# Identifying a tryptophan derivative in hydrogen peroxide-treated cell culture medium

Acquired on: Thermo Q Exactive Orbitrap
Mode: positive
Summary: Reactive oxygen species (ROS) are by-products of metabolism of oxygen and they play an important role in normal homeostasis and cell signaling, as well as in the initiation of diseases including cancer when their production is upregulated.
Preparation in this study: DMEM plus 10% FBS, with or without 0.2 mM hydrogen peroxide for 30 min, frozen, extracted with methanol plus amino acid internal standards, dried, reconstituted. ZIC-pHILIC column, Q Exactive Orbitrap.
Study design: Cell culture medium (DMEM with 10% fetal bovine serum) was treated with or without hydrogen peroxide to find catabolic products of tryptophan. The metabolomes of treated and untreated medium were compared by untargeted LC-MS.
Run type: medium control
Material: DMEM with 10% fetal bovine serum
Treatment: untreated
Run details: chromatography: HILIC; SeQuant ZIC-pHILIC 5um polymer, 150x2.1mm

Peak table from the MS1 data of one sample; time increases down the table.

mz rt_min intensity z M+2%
207.158 0.17 8.8e4 - -
282.190 0.17 6.9e4 - -
610.183 0.17 6.4e4 1 -
230.138 0.17 5.5e4 - -
311.261 0.17 4.1e4 - -
193.143 0.17 3.9e4 - -
116.107 0.17 3.8e4 - -
70.066 0.17 3.6e4 - -
254.195 0.17 2.9e4 - -
130.159 0.20 2.6e5 1 -
180.044 0.20 5.3e4 - -
216.159 0.20 5.2e4 - -
168.123 0.20 4.3e4 - -
194.117 0.20 4.2e4 - -
129.066 0.20 4.0e4 - -
213.148 0.20 3.5e4 - -
252.179 0.20 3.2e4 - -
151.096 0.23 9.9e4 - -
218.153 0.23 4.7e4 - -
181.122 0.23 4.5e4 - -
230.174 0.23 3.4e4 - -
202.179 0.23 3.3e4 - -
213.159 0.23 2.8e4 - -
202.143 0.25 1.8e5 1 -
228.231 0.25 7.0e4 - -
74.108 0.25 3.5e4 - -
167.106 0.27 1.5e5 1 -
185.117 0.27 8.2e4 - -
172.152 0.27 6.0e4 - -
299.109 0.27 4.6e4 - -
153.091 0.27 3.7e4 - -
188.127 0.27 3.7e4 - -
117.102 0.27 3.4e4 - -
303.215 0.27 2.9e4 - -
171.101 0.27 2.8e4 - -
102.092 0.30 2.4e5 1 4
536.164 0.30 9.9e4 1 30
98.060 0.30 4.2e4 - -
95.086 0.30 3.9e4 - -
320.242 0.30 3.7e4 - -
97.040 0.30 3.2e4 - -
107.967 0.30 2.9e4 - -
123.055 0.32 9.6e4 - -
86.061 0.32 9.2e4 - -
102.055 0.32 7.4e4 - -
97.065 0.32 4.6e4 - -
405.198 0.32 3.5e4 - -
186.185 0.32 3.3e4 - -
127.073 0.34 3.6e4 - -
163.133 0.36 2.5e5 - -
180.159 0.36 3.6e4 - -
199.169 0.38 4.1e4 - -
84.045 0.38 3.1e4 - -
74.086 0.55 2.9e4 - -
261.120 0.62 3.2e4 - -
212.151 0.66 3.5e4 - -
212.038 0.95 3.9e4 - -
212.040 0.97 3.4e4 - -
135.117 1.02 4.1e4 - -
144.927 1.04 7.3e4 - -
145.985 1.04 5.3e4 - -
212.150 1.04 3.7e4 - -
235.912 1.12 4.7e4 - -
233.914 1.17 4.7e4 - -
212.149 1.60 4.1e4 - -
193.094 1.66 6.1e4 - -
662.499 1.68 3.5e4 - -
139.050 1.71 6.4e4 - -
322.909 1.71 2.8e4 - -
74.085 1.74 2.8e4 - -
256.058 1.81 3.7e4 - -
141.051 1.83 5.6e4 - -
123.040 1.94 2.3e5 - -
73.077 1.96 3.4e5 - -
164.067 2.03 2.2e5 - -
84.056 2.03 1.7e5 - -
87.056 2.03 4.9e4 - -
194.153 2.05 5.4e4 1 -
400.886 2.05 5.1e4 - -
168.946 2.05 3.9e4 - -
164.981 2.05 3.0e4 - -
235.080 2.07 3.2e4 - -
139.018 2.10 2.1e5 1 -
212.040 2.14 3.3e4 - -
292.074 2.25 3.4e4 - -
130.966 2.27 4.2e4 - -
78.956 2.32 3.0e4 - -
250.050 2.38 8.9e4 - -
124.087 2.41 3.7e5 - -
137.082 2.41 3.6e5 - -
97.076 2.41 3.4e5 - -
99.056 2.41 2.5e5 - -
136.087 2.41 1.8e5 - -
151.098 2.41 1.4e5 - -
123.067 2.41 1.3e5 - -
179.092 2.41 1.2e5 - -
149.082 2.41 1.1e5 - -
154.097 2.41 1.0e5 - -
152.082 2.41 1.0e5 - -
163.097 2.41 9.9e4 - -
